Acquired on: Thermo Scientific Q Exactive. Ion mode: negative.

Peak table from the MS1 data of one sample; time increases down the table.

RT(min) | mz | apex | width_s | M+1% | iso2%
8.52 | 143.991 | 1.1e5 | 20 | - | -
8.52 | 294.904 | 5.4e4 | 17 | - | -
8.54 | 152.996 | 3.7e5 | 10 | - | -
8.54 | 228.932 | 1.5e5 | 54 | - | -
8.54 | 270.943 | 1.0e5 | 52 | - | -
8.54 | 188.939 | 9.9e4 | 55 | - | -
8.54 | 310.935 | 4.6e4 | 17 | - | -
8.54 | 280.957 | 4.4e4 | 17 | - | -
8.57 | 223.020 | 1.5e5 | 82 | - | -
8.57 | 246.981 | 1.1e5 | 48 | - | -
8.57 | 256.996 | 6.9e4 | 29 | - | -
8.57 | 240.964 | 4.6e4 | 39 | - | -
8.59 | 176.984 | 8.3e4 | 35 | - | -
8.59 | 123.989 | 7.6e4 | 62 | - | -
8.62 | 225.064 | 2.6e5 | 6 | 18 | -
8.62 | 72.009 | 6.5e4 | 94 | - | -
8.62 | 331.029 | 6.3e4 | 7 | - | -
8.62 | 165.019 | 4.3e4 | 91 | - | -
8.64 | 160.062 | 1.4e5 | 16 | - | -
8.64 | 307.068 | 1.0e5 | 21 | - | -
8.64 | 99.047 | 6.3e4 | 156 | - | -
8.64 | 283.023 | 6.2e4 | 8 | - | -
8.64 | 164.046 | 5.9e4 | 11 | - | -
8.64 | 148.952 | 5.4e4 | 117 | - | -
8.64 | 121.072 | 4.6e4 | 69 | - | -
8.66 | 285.086 | 4.3e5 | 15 | 13 | -
8.66 | 261.041 | 2.2e5 | 14 | 15 | 26
8.66 | 128.045 | 7.8e4 | 146 | - | -
8.66 | 145.050 | 7.5e4 | 14 | - | -
8.66 | 239.060 | 4.2e4 | 106 | - | -
8.69 | 142.066 | 3.3e5 | 13 | - | -
8.69 | 253.033 | 1.6e5 | 23 | - | -
8.69 | 204.079 | 1.4e5 | 13 | - | -
8.69 | 412.126 | 9.4e4 | 14 | - | -
8.69 | 114.936 | 8.9e4 | 8 | - | -
8.69 | 429.154 | 8.3e4 | 11 | - | -
8.69 | 288.060 | 7.6e4 | 15 | - | -
8.69 | 159.093 | 7.1e4 | 14 | - | -
8.69 | 299.070 | 7.1e4 | 11 | - | -
8.69 | 130.066 | 6.9e4 | 17 | - | -
8.69 | 186.056 | 6.2e4 | 6 | - | -
8.69 | 200.048 | 5.9e4 | 10 | - | -
8.69 | 577.204 | 5.4e4 | 10 | - | -
8.69 | 448.102 | 4.4e4 | 8 | - | -
8.71 | 106.041 | 4.4e5 | 6 | - | -
8.71 | 112.052 | 3.9e5 | 66 | - | -
8.71 | 119.050 | 3.8e5 | 14 | - | -
8.71 | 101.061 | 3.1e5 | 6 | - | -
8.71 | 118.066 | 3.0e5 | 8 | - | -
8.71 | 390.144 | 2.9e5 | 11 | 18 | -
8.71 | 222.030 | 2.6e5 | 21 | 13 | 34
8.71 | 74.024 | 2.5e5 | 24 | - | -
8.71 | 368.162 | 2.0e5 | 10 | - | -
8.71 | 130.051 | 1.9e5 | 20 | - | -
8.71 | 135.971 | 1.6e5 | 31 | - | -
8.71 | 232.069 | 8.4e4 | 27 | - | -
8.71 | 385.070 | 7.5e4 | 14 | - | -
8.71 | 484.102 | 7.3e4 | 10 | - | -
8.71 | 379.045 | 7.2e4 | 14 | - | -
8.71 | 100.004 | 7.2e4 | 125 | - | -
8.71 | 341.031 | 7.1e4 | 17 | - | -
8.71 | 282.008 | 7.0e4 | 13 | - | -
8.71 | 120.057 | 7.0e4 | 13 | - | -
8.71 | 538.193 | 6.8e4 | 10 | - | -
8.71 | 407.172 | 6.2e4 | 8 | - | -
8.71 | 160.936 | 5.3e4 | 7 | - | -
8.71 | 552.144 | 5.3e4 | 7 | - | -
8.71 | 166.062 | 5.2e4 | 84 | - | -
8.71 | 385.108 | 5.2e4 | 15 | - | -
8.71 | 141.056 | 3.9e4 | 100 | - | -
8.73 | 329.151 | 3.8e5 | 10 | 19 | -
8.73 | 342.029 | 3.5e5 | 18 | 11 | 16
8.73 | 125.899 | 2.2e5 | 20 | - | -
8.73 | 280.012 | 1.8e5 | 15 | - | -
8.73 | 146.061 | 1.4e5 | 15 | - | -
8.73 | 280.050 | 1.2e5 | 20 | - | -
8.73 | 262.049 | 1.2e5 | 17 | - | -
8.73 | 127.897 | 1.1e5 | 20 | - | -
8.73 | 302.106 | 1.0e5 | 14 | - | -
8.73 | 218.093 | 8.7e4 | 69 | - | -
8.73 | 157.077 | 6.9e4 | 14 | - | -
8.73 | 158.939 | 6.5e4 | 20 | - | -
8.73 | 433.136 | 6.0e4 | 13 | - | -
8.73 | 101.040 | 5.3e4 | 8 | - | -
8.76 | 146.046 | 2.6e5 | 11 | - | -
8.76 | 248.054 | 2.3e5 | 20 | - | -
8.76 | 136.863 | 1.3e5 | 21 | - | -
8.76 | 202.991 | 1.1e5 | 13 | - | -
8.76 | 550.149 | 9.8e4 | 10 | - | -
8.76 | 338.037 | 6.3e4 | 17 | - | -
8.76 | 115.921 | 5.9e4 | 10 | - | -
8.76 | 323.064 | 5.0e4 | 17 | - | -
8.76 | 213.015 | 4.6e4 | 41 | - | -
8.76 | 472.146 | 4.6e4 | 10 | - | -
8.76 | 387.066 | 4.6e4 | 8 | - | -
8.76 | 367.106 | 4.4e4 | 13 | - | -
8.76 | 175.996 | 4.1e4 | 25 | - | -
8.78 | 260.059 | 3.6e5 | 14 | 12 | -
8.78 | 101.061 | 3.4e5 | 35 | - | -
8.78 | 249.049 | 3.1e5 | 23 | 14 | -
